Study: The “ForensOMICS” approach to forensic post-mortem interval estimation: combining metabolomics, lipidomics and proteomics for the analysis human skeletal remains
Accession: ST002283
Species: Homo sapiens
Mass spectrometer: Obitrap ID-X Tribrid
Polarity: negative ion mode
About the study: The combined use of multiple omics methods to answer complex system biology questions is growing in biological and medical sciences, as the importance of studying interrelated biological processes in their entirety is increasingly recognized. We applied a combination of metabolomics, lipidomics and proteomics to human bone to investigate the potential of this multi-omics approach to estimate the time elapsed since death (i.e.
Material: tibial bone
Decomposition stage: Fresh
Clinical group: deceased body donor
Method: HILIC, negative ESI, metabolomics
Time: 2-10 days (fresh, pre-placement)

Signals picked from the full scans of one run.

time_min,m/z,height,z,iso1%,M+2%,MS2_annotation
2.88,812.581,2.2e5,1,56,18,
2.88,961.622,1.6e5,1,49,-,
2.89,590.279,2.8e5,1,39,-,
2.89,530.358,2.6e5,1,33,-,
2.89,506.323,2.1e5,1,37,-,
2.89,684.269,2.0e5,1,31,-,
2.89,685.487,1.7e5,1,46,14,
2.89,455.248,1.7e5,1,36,-,
2.90,564.505,2.3e6,1,20,-,
2.91,613.520,1.5e6,-,-,-,
2.91,384.933,3.7e5,1,11,-,
2.91,378.916,2.2e5,-,-,-,
2.91,406.269,2.1e5,-,-,-,
2.92,381.172,2.4e6,1,28,4,
2.92,544.311,7.0e5,1,34,11,
2.92,452.921,3.8e5,1,10,-,
2.92,691.534,3.4e5,1,50,20,
2.92,569.334,2.6e5,1,44,-,
2.92,365.279,1.9e5,1,22,-,
2.92,508.373,1.7e5,1,37,-,
2.93,496.339,3.7e5,1,26,6,
2.93,605.403,2.8e5,1,41,-,
2.93,496.373,2.4e5,1,31,-,
2.93,520.908,2.3e5,1,13,-,
2.93,509.329,6.3e5,1,34,-,C29H49O5S-
2.93,479.318,3.9e5,-,-,-,
2.93,400.146,2.0e5,1,25,32,
2.94,370.295,7.2e5,1,20,4,
2.94,711.502,2.3e5,1,36,14,
2.94,458.877,1.5e5,-,-,-,
2.95,367.242,9.4e5,1,20,35,
2.95,390.890,1.6e5,-,-,-,
2.96,360.266,3.0e5,1,20,36,
2.97,481.329,2.3e5,1,35,41,
2.98,577.445,2.3e5,1,42,-,
2.98,639.536,2.0e5,1,54,-,
2.99,655.157,6.8e5,1,61,43,
2.99,552.365,1.8e5,1,32,12,
3.02,537.378,2.1e5,-,-,-,
3.09,464.313,2.1e6,1,27,4,C23H47NO6P-
3.10,532.300,1.8e5,1,26,-,
3.11,554.380,3.4e5,1,31,-,
3.16,369.299,2.5e5,1,22,-,
3.28,521.383,5.6e5,1,35,8,
3.29,593.476,3.5e5,1,43,-,C36H65O6-
3.36,542.368,4.2e5,1,33,8,
3.36,439.352,2.1e5,1,30,23,
3.37,525.378,1.3e6,1,33,8,C30H53O7-
3.37,515.349,1.2e6,1,33,32,
3.38,402.162,1.9e5,1,25,36,
3.39,383.188,2.6e6,1,28,4,
3.39,479.372,2.0e6,1,33,6,C29H51O5-
3.39,492.360,1.4e6,1,19,7,
3.39,367.242,9.5e5,1,22,39,
3.39,615.536,6.7e5,1,41,11,
3.39,567.533,6.7e5,1,40,8,
3.39,379.267,6.1e5,1,21,-,
3.39,658.397,5.5e5,1,49,17,
3.39,544.311,4.4e5,1,38,9,
3.39,405.266,3.6e5,1,22,-,
3.39,481.329,2.9e5,-,-,-,
3.39,691.534,2.5e5,1,48,16,
3.39,569.334,1.8e5,-,-,-,
3.39,403.287,1.7e5,1,25,-,
3.39,687.503,1.5e5,1,47,16,
3.41,593.549,2.4e5,1,38,-,C38H73O4-
3.41,468.313,1.7e5,-,-,-,
3.42,641.552,2.1e5,1,46,-,
3.43,713.518,5.3e5,1,49,11,
3.43,394.261,4.8e5,1,22,-,
3.43,509.383,2.3e5,1,40,8,
3.44,362.281,2.5e5,1,22,42,
3.44,703.490,1.9e5,1,61,45,
3.46,409.203,3.0e5,1,27,-,
3.46,372.310,2.9e5,1,24,-,
3.46,730.509,2.6e5,1,40,14,
3.51,729.175,6.9e5,1,65,52,
3.51,403.262,3.4e5,1,28,-,
3.58,381.227,3.3e5,1,29,6,
3.59,427.232,4.9e6,1,31,6,
3.59,417.203,1.0e6,1,27,39,
3.65,913.580,3.0e5,1,64,-,
3.70,961.601,6.4e5,1,62,21,
3.70,951.572,2.5e5,1,63,50,
3.70,978.590,1.7e5,1,61,22,
3.70,915.593,1.7e5,1,55,20,
3.75,577.445,1.7e5,1,42,-,
3.84,505.330,2.2e5,1,32,10,
3.93,469.258,3.5e5,1,24,66,
3.93,566.245,1.8e5,1,44,74,
3.93,452.268,1.7e5,1,24,64,
4.05,423.310,1.5e5,1,37,47,
4.07,459.325,5.5e5,1,36,6,
4.24,803.193,4.4e5,1,71,59,
4.26,1151.701,5.7e5,1,63,25,
4.27,505.330,1.8e5,-,-,-,C33H45O4-
4.42,507.367,1.7e5,1,31,7,
4.44,459.325,4.5e5,1,36,8,
4.66,505.330,9.2e5,1,40,7,C33H45O4-
4.66,619.307,3.2e5,1,50,16,
4.66,522.320,2.4e5,1,35,7,
4.89,461.362,1.5e5,1,36,-,
4.94,505.330,1.5e5,1,50,-,
5.20,877.212,3.0e5,1,85,69,
5.30,505.330,2.4e5,1,40,9,C33H45O4-
5.30,495.302,1.5e5,1,34,36,
5.31,459.325,3.3e5,1,37,6,
5.32,719.532,2.8e6,1,42,11,SM 32:1;O2; C37H75N2O6P [M+HCOO]-
5.33,787.519,3.1e5,1,40,12,
5.45,813.534,2.3e5,1,50,15,C41H79N2NaO10P-
5.46,745.548,2.1e6,1,46,12,SM 34:2;O2; C39H77N2O6P [M+HCOO]-
5.46,695.508,4.0e5,1,44,15,
5.52,479.372,6.3e5,1,32,7,C29H51O5-
5.53,446.375,2.2e5,1,37,5,
5.61,679.513,2.7e5,1,46,11,
5.74,721.548,2.8e5,1,45,12,SM 32:0;O2; C37H77N2O6P [M+HCOO]-
5.80,552.461,2.1e5,1,32,6,
5.81,572.429,6.3e6,1,37,9,
5.90,801.534,2.6e5,1,44,15,
5.91,733.547,2.0e6,1,45,11,
5.91,885.546,2.0e5,1,46,16,
5.93,643.440,3.4e5,1,39,10,
6.09,763.558,9.1e5,1,47,14,
6.12,598.503,2.1e5,1,35,8,C35H68NO6-
6.13,1068.664,2.6e5,1,57,21,C53H98NO20-
6.16,951.230,3.3e5,1,82,74,
6.24,508.347,2.9e5,-,-,-,
6.24,559.344,2.3e5,-,-,-,
6.29,514.891,1.6e5,1,15,-,
6.40,906.612,6.3e5,1,57,18,C47H88NO15-
6.45,884.540,5.1e5,1,30,8,
6.46,815.550,4.4e6,1,47,12,
6.46,1173.756,9.8e5,1,80,-,
6.46,687.538,7.5e5,1,46,-,
6.46,945.507,2.2e5,1,55,-,
6.46,764.553,2.1e5,-,-,-,
6.47,747.563,4.8e7,1,45,12,
6.47,877.520,5.1e5,1,41,14,
6.47,799.527,4.0e5,1,44,14,
6.48,737.535,6.2e5,1,46,40,
6.48,753.371,2.0e5,-,-,-,
6.48,741.822,1.9e5,-,-,-,
6.50,883.537,1.0e6,-,-,-,
6.50,805.521,2.4e5,-,-,-,
6.51,951.524,3.6e5,1,46,15,
6.52,1175.768,4.7e5,1,72,29,
6.57,659.511,3.5e5,1,40,10,
6.60,451.377,1.6e5,1,31,-,
6.61,773.578,1.2e6,1,50,12,SM 36:2;O2; C41H81N2O6P [M+HCOO]-
6.61,577.445,8.4e5,1,36,9,
6.61,841.565,2.0e5,1,44,16,C43H83N2NaO10P-
6.63,623.450,3.5e5,1,43,-,
6.73,802.557,2.2e5,1,60,-,
6.77,571.467,1.8e6,-,-,-,
6.77,668.454,7.6e5,1,50,13,
6.78,622.464,3.2e5,1,35,8,
6.79,544.448,2.3e6,1,35,32,
6.80,554.477,4.9e6,1,37,7,C33H64NO5-
6.80,593.487,1.8e5,1,33,9,
6.81,761.578,2.0e5,1,49,-,SM 35:1;O2; C40H81N2O6P [M+HCOO]-
6.84,744.561,6.5e5,1,46,12,C41H78NO10-
6.84,616.350,3.2e5,-,-,-,
6.84,689.554,1.6e5,1,53,-,
6.85,749.579,8.2e6,1,46,12,
6.85,817.566,1.3e6,1,46,12,C41H83N2NaO10P-
6.85,885.552,5.1e5,1,44,12,
6.85,953.539,2.3e5,1,47,15,
6.85,739.549,1.9e5,1,44,41,
6.85,879.535,1.6e5,1,75,19,
6.88,580.492,5.9e6,1,38,8,C35H66NO5-
6.88,619.503,2.4e5,1,48,13,
6.90,570.464,2.6e6,-,-,-,
6.90,597.482,2.0e6,1,37,8,
6.90,572.462,8.4e5,1,34,8,
6.90,648.479,3.7e5,1,38,11,C36H67NNaO7-
6.91,694.469,7.5e5,1,52,15,
6.91,593.440,3.7e5,1,40,10,
6.94,639.445,2.7e5,1,39,-,
6.97,1025.249,3.7e5,1,99,85,
6.99,761.578,2.6e6,1,47,15,
6.99,829.566,4.3e5,1,43,17,
6.99,897.552,1.8e5,1,40,12,
7.07,508.347,3.2e5,1,33,-,
7.07,559.344,2.5e5,1,38,-,
7.11,606.508,2.0e5,1,41,8,C37H68NO5-
7.12,569.334,2.6e5,-,-,-,
7.13,544.311,3.0e5,1,38,9,
7.13,384.933,2.8e5,1,8,-,
7.13,556.492,2.7e5,1,35,9,C33H66NO5-
7.13,546.464,1.8e5,1,34,25,
7.14,369.239,5.5e5,1,23,-,
7.14,641.374,3.5e5,1,48,23,
7.14,368.245,3.3e5,-,-,-,
7.14,452.921,3.2e5,-,-,-,
7.14,446.904,3.0e5,-,-,-,
7.14,692.537,2.5e5,1,47,17,
7.14,395.264,2.3e5,1,12,-,
7.14,520.908,2.1e5,1,10,-,
7.14,485.271,1.8e5,1,39,-,
7.14,403.286,1.7e5,1,26,-,
7.15,377.271,1.1e7,1,26,3,
7.15,730.436,4.4e5,-,-,-,
7.15,455.248,4.0e5,1,31,7,
7.15,683.420,2.9e5,-,-,-,
7.16,378.916,4.2e5,1,8,-,
7.16,582.878,1.9e5,-,-,-,
7.17,367.242,1.5e6,-,-,-,
7.17,394.261,1.1e6,-,-,-,
7.17,691.534,5.4e5,-,-,-,
7.17,514.891,2.7e5,-,-,-,
7.17,405.302,1.6e5,-,-,-,
7.17,421.297,1.5e5,-,-,-,
7.18,416.282,5.2e5,1,26,-,
7.18,659.399,3.7e5,-,-,-,
7.18,600.518,1.9e5,1,34,10,C35H70NO6-
7.21,658.397,7.0e5,-,-,-,
7.21,805.620,3.4e5,1,67,-,
7.21,530.368,2.0e5,1,36,-,
7.29,568.492,3.5e6,1,39,7,C34H66NO5-
7.29,558.463,1.6e6,1,37,32,
7.29,585.482,1.2e6,1,36,8,
7.29,682.469,4.2e5,1,62,16,
7.29,636.479,2.0e5,1,34,12,C35H67NNaO7-
7.32,588.474,7.8e5,1,36,30,
7.32,666.490,1.5e5,1,36,-,C36H69NNaO8-
7.33,598.503,1.5e6,1,39,10,C35H68NO6-
7.33,607.456,9.4e5,1,44,9,
7.33,615.493,4.0e5,1,40,8,
7.35,763.594,3.0e5,1,33,-,SM 35:0;O2; C40H83N2O6P [M+HCOO]-
7.40,481.329,2.9e5,-,-,-,
7.41,563.429,2.6e5,1,38,-,
7.41,559.344,2.5e5,-,-,-,
7.41,594.508,1.6e5,1,43,14,
7.42,778.557,1.5e6,1,49,14,
7.42,846.544,2.5e5,1,44,13,
7.47,775.594,1.1e7,1,46,13,C42H84N2O8P-
7.47,843.581,1.6e6,1,51,14,C43H85N2NaO10P-
7.47,765.568,2.9e5,1,50,39,
7.47,731.439,2.7e5,1,50,26,
7.47,905.551,2.1e5,1,46,14,
7.47,833.553,1.5e5,1,56,42,
7.48,911.568,5.7e5,1,50,14,
7.48,973.538,1.5e5,1,55,18,
7.49,804.573,8.3e5,1,45,14,
7.49,979.555,2.6e5,1,50,16,
7.49,715.570,1.7e5,1,46,22,
7.53,519.403,6.8e5,1,35,7,
7.53,473.398,3.4e5,1,32,9,
7.54,509.375,2.2e5,1,35,31,
7.58,801.610,8.2e5,1,50,14,SM 38:2;O2; C43H85N2O6P [M+HCOO]-
7.59,827.625,4.3e5,1,51,13,SM 40:3;O2; C45H87N2O6P [M+HCOO]-
7.59,776.956,1.6e5,2,72,-,
7.59,869.596,1.5e5,1,63,17,
7.60,951.621,1.9e5,1,56,18,
7.62,1099.267,3.1e5,1,109,96,
7.62,735.575,2.1e5,1,52,12,
7.65,853.640,4.5e5,1,53,16,
7.65,733.560,1.6e5,1,52,-,
7.67,830.588,2.3e5,1,47,12,
7.68,761.591,3.7e5,1,54,-,
7.71,566.513,1.6e5,1,49,-,
7.73,618.427,2.0e5,1,38,-,
7.73,595.485,1.5e5,1,42,-,
7.74,572.480,1.2e7,1,38,33,
7.74,599.498,6.1e6,1,38,8,
7.74,648.485,2.2e5,1,43,-,
7.74,748.573,1.9e5,1,51,15,
7.75,582.508,6.9e7,1,39,8,C35H68NO5-
7.75,696.485,2.6e6,1,53,17,
7.75,650.495,2.6e6,1,41,9,
7.75,1109.989,1.6e6,1,75,55,
7.75,1120.018,1.4e6,1,73,30,
7.75,536.502,5.7e5,1,39,8,
7.75,676.516,3.2e5,1,48,12,
7.75,626.534,2.0e5,-,-,-,
7.75,712.466,1.8e5,1,46,-,
7.76,621.519,8.9e5,1,45,10,
7.76,634.471,1.9e5,1,48,-,
7.77,616.428,1.6e5,1,46,-,
7.78,578.551,1.7e5,-,-,-,
7.79,772.483,2.4e5,-,-,-,
7.79,777.610,1.7e6,1,54,13,SM 36:0;O2; C41H85N2O6P [M+HCOO]-
7.79,845.597,2.9e5,1,46,12,
7.84,787.606,3.3e5,1,61,-,
7.84,873.667,1.6e5,1,59,20,
7.86,608.523,2.2e6,1,43,10,C37H70NO5-
7.86,625.513,6.5e5,1,38,10,
7.86,722.501,2.5e5,1,51,18,
7.86,559.344,1.9e5,-,-,-,
7.87,598.495,1.1e6,-,-,-,
7.87,763.573,3.5e5,-,-,-,
7.87,762.562,1.9e5,-,-,-,
7.90,545.455,2.7e5,1,43,10,
7.91,789.610,3.5e5,1,58,16,SM 37:1;O2; C42H85N2O6P [M+HCOO]-
7.95,604.456,2.8e5,1,39,9,
7.95,356.279,2.5e5,1,21,-,
7.96,623.450,1.8e5,-,-,-,
7.99,841.641,2.1e5,1,55,-,C47H90N2O8P-
7.99,989.725,1.8e5,1,59,-,
8.03,790.594,1.9e5,1,58,13,
8.04,596.523,4.3e5,1,36,9,C36H70NO5-
8.04,607.455,3.1e5,-,-,-,
8.06,584.523,5.6e6,1,41,8,
8.06,574.495,2.1e6,1,39,35,
8.06,601.514,1.3e6,1,39,8,
8.06,698.500,5.1e5,1,54,17,
8.06,652.511,3.7e5,1,36,11,
8.06,623.534,1.9e5,1,47,-,
8.07,581.524,2.8e5,1,29,-,C35H69N2O4-
8.10,581.432,4.6e5,1,41,33,
8.10,591.460,3.3e5,1,41,13,
8.10,608.452,2.7e5,1,40,9,
8.10,394.261,1.6e5,-,-,-,
8.10,705.438,1.5e5,1,45,17,
8.13,508.347,2.6e5,-,-,-,
8.13,973.730,1.9e5,1,67,-,
8.15,481.329,3.3e5,1,33,42,
8.15,1173.285,2.9e5,1,93,99,
8.16,559.344,2.5e5,-,-,-,
8.17,710.500,2.5e5,1,52,20,
8.18,596.524,2.4e6,1,41,9,Cer 35:1;O2; C35H69NO3 [M+HCOO]-
8.18,586.495,1.2e6,1,39,33,
8.18,613.513,7.2e5,1,43,9,
8.23,584.524,5.0e5,1,35,6,
8.23,574.495,2.0e5,1,38,38,
8.25,563.339,3.0e5,1,44,17,
8.25,609.344,1.6e5,1,49,18,
8.26,806.588,3.5e5,1,44,12,PC 34:0; C42H84NO8P [M+HCOO]-
8.32,939.599,2.5e5,1,50,18,
8.32,832.603,2.5e5,1,45,19,
8.33,803.626,4.5e6,1,49,-,C44H88N2O8P-
8.33,473.398,1.8e6,1,35,6,C31H53O3-
8.33,871.612,7.7e5,1,50,18,C45H89N2NaO10P-
8.33,763.607,7.0e5,1,46,14,
8.34,809.612,1.5e5,1,50,-,C47H85O10-
8.36,855.656,8.3e6,1,53,16,SM 42:3;O2; C47H91N2O6P [M+HCOO]-
8.36,923.643,1.4e6,1,53,17,
8.36,730.437,6.2e5,-,-,-,
8.36,991.630,4.6e5,1,55,18,
8.36,845.628,2.4e5,1,56,44,
8.36,1059.618,1.8e5,1,57,20,
8.36,985.613,1.8e5,1,59,-,
8.36,795.633,1.5e5,1,55,20,
8.40,829.641,4.3e6,1,49,14,C46H90N2O8P-
8.41,897.628,7.0e5,1,55,18,
8.41,965.615,2.3e5,1,56,19,
8.41,616.350,2.2e5,-,-,-,
8.43,491.357,6.7e6,1,39,8,
8.43,658.397,4.6e5,1,52,22,
8.43,731.439,3.7e5,-,-,-,
8.43,641.374,3.4e5,-,-,-,
8.45,763.607,6.0e5,1,54,15,
8.46,598.539,1.7e5,1,42,-,
8.50,789.622,9.4e5,1,55,15,C48H85O8-
8.54,743.581,9.1e5,1,58,-,
8.54,732.438,1.7e5,-,-,-,
8.55,594.544,3.6e5,1,37,9,
8.55,681.509,1.7e5,1,43,18,
8.56,653.489,2.4e5,1,47,35,
8.58,514.891,2.6e5,-,-,-,
8.58,674.462,1.9e5,1,48,13,
8.58,800.623,1.7e5,1,66,17,C45H86NO10-
8.59,610.539,1.2e7,1,41,10,C37H72NO5-
8.59,600.511,3.1e6,1,40,34,
8.59,627.529,1.6e6,1,37,8,
8.59,724.516,5.6e5,1,48,21,
8.59,678.526,5.2e5,1,41,9,C38H73NNaO7-
8.59,649.550,2.3e5,1,37,9,
8.60,707.525,2.0e5,1,58,21,
8.60,965.724,1.9e5,-,-,-,
8.61,642.376,1.6e5,-,-,-,
8.61,745.587,1.6e5,-,-,-,
8.62,857.671,4.2e5,1,59,14,SM 42:2;O2; C47H93N2O6P [M+HCOO]-
8.62,875.682,3.5e5,1,52,-,
8.64,911.644,2.9e5,1,51,13,
8.65,843.656,1.6e6,1,52,15,C47H92N2O8P-
8.66,652.542,1.6e5,-,-,-,
8.67,636.555,1.2e6,1,46,11,C39H74NO5-
8.67,626.526,4.9e5,-,-,-,
8.67,662.571,4.7e5,1,42,11,C41H76NO5-
8.67,1178.774,4.0e5,1,72,30,C61H112NO20-
8.67,653.545,3.3e5,1,40,11,
8.67,865.638,2.6e5,1,54,25,C47H91N2NaO8P-
8.67,923.715,1.9e5,1,65,20,
8.68,949.731,4.4e5,1,61,22,
8.68,991.741,1.6e5,1,75,-,
8.70,817.641,1.1e6,1,51,15,C45H90N2O8P-
8.70,632.487,3.9e5,1,42,10,
8.70,356.279,2.7e5,1,21,-,
8.70,885.628,2.1e5,1,56,15,
8.71,1152.758,2.5e5,1,61,25,
8.72,678.557,1.8e5,-,-,-,
8.74,688.586,3.9e5,1,50,-,
8.80,975.746,4.2e5,1,67,31,
8.81,708.612,2.7e5,1,45,16,
8.82,624.555,1.7e5,1,41,-,
8.84,629.545,2.3e5,1,41,10,
8.85,612.555,1.0e6,1,44,8,
8.85,602.526,4.9e5,1,38,33,
8.86,743.580,1.7e5,1,44,18,
